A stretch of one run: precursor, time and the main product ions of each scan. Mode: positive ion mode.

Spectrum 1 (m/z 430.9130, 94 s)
115.956 19
121.041 13
123.114 19
130.085 15
144.080 29
145.940 15
145.967 14
149.022 100
150.025 21
168.058 15
171.112 14
174.979 14
185.077 25
205.007 13
223.100 15
261.128 27
272.128 13
279.972 13
302.145 17
313.007 13
315.014 15
318.176 15
327.213 23
329.177 25
339.176 13
339.199 14
355.104 18
370.195 14

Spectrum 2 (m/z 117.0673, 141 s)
113.037 4
114.044 3
115.053 100
117.067 9

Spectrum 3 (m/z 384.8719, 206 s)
101.069 28
102.054 5
110.069 100
120.080 4
129.101 4
138.065 6
144.079 15
155.092 26
157.083 4
166.062 4
181.097 5
183.149 10
199.107 4
207.124 13
208.110 6
217.119 18
235.118 13
237.124 10
244.164 6
249.099 9
259.133 13
266.124 36
300.144 4
301.155 5
315.153 21
345.165 4
363.177 27
363.679 9

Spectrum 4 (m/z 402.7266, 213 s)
102.054 18
129.100 20
136.074 19
144.078 12
147.076 42
157.133 49
173.129 12
183.114 12
185.127 13
197.127 11
215.139 10
227.103 9
240.094 10
244.129 100
245.132 8
258.107 9
266.168 13
299.207 18
314.129 9
315.180 8
338.849 8
385.256 17
385.467 8
389.895 14
399.210 13
400.753 19
401.198 15
402.728 46

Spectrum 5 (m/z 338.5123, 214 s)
104.051 9
110.070 58
115.085 5
116.069 4
120.079 7
129.101 26
130.085 11
143.117 14
147.111 21
184.107 11
198.105 7
217.132 16
226.128 27
226.154 11
240.126 26
244.129 15
244.165 100
245.129 10
245.151 8
245.167 12
248.149 4
250.130 4
266.160 11
274.153 15
298.154 10
312.153 15
313.186 5
320.167 5

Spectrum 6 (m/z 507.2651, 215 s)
101.107 1
110.069 12
120.078 1
129.100 5
136.073 2
147.111 3
203.101 2
217.116 2
217.133 2
226.153 2
244.129 2
244.166 13
245.130 2
245.168 2
248.150 2
266.159 3
298.156 1
312.152 3
314.171 2
371.691 3
395.203 2
434.203 1
438.733 1
488.283 2
498.262 2
504.282 1
505.245 1
507.266 100

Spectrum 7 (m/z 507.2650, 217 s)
110.070 11
129.101 4
147.111 2
155.091 1
203.104 3
213.124 1
217.133 1
226.155 2
244.129 1
244.165 16
245.168 2
266.160 3
312.151 1
313.156 1
314.170 2
347.689 1
360.681 1
371.689 3
377.195 1
385.687 2
391.235 1
395.206 1
420.214 1
434.212 2
488.288 1
498.264 1
498.751 1
507.266 100

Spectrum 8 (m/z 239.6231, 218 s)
95.058 3
95.083 6
103.053 15
105.041 6
105.068 100
106.072 16
109.100 2
110.069 7
120.079 4
122.095 4
126.127 3
130.044 2
144.079 2
182.087 2
198.103 2
201.186 4

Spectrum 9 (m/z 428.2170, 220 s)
101.069 8
104.051 6
183.149 5
199.107 4
217.118 30
218.122 3
266.125 3
269.107 10
296.160 10
302.144 5
314.171 23
314.831 5
315.169 5
316.142 4
323.829 6
324.655 6
356.180 11
363.178 4
366.174 6
366.675 3
380.171 49
380.673 18
381.172 8
397.166 8
422.214 100
422.881 28
423.216 10
428.218 10

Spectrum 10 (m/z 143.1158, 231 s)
97.968 8
98.953 5
101.011 3
101.039 4
103.054 11
104.049 4
107.995 4
112.083 4
114.971 7
115.052 100
116.057 23
117.056 54
117.068 33
118.059 3
118.072 3
118.922 2
119.044 7
119.073 3
121.047 5
126.939 5
127.039 7
127.053 23
128.048 38
129.042 9
129.059 11
131.060 6
131.074 9
133.964 5

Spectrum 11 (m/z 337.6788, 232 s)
98.058 2
100.074 3
101.069 4
107.047 3
110.070 7
115.085 7
120.079 5
129.101 7
130.048 41
136.074 31
137.077 4
141.102 3
143.117 96
144.120 8
147.075 55
148.079 3
166.096 3
171.112 12
227.103 18
228.105 3
233.128 41
234.132 5
244.129 100
245.131 9
261.123 12
262.129 3
268.164 3

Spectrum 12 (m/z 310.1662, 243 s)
104.051 82
110.069 7
116.069 5
120.080 26
129.100 18
130.050 20
130.085 9
144.080 5
147.076 7
147.112 21
175.093 6
199.117 7
201.124 6
206.099 7
212.140 7
217.133 29
226.154 13
244.129 11
244.165 100
245.128 14
245.168 12
251.121 34
252.124 7
264.112 5
279.116 18
286.166 6
300.171 6
308.103 29

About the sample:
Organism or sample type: Xenorhabdus
Mass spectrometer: impact
Preparation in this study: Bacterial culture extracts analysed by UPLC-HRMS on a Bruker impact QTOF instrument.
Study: Xenorhabdus Photorhabdus GoetheUni
Repository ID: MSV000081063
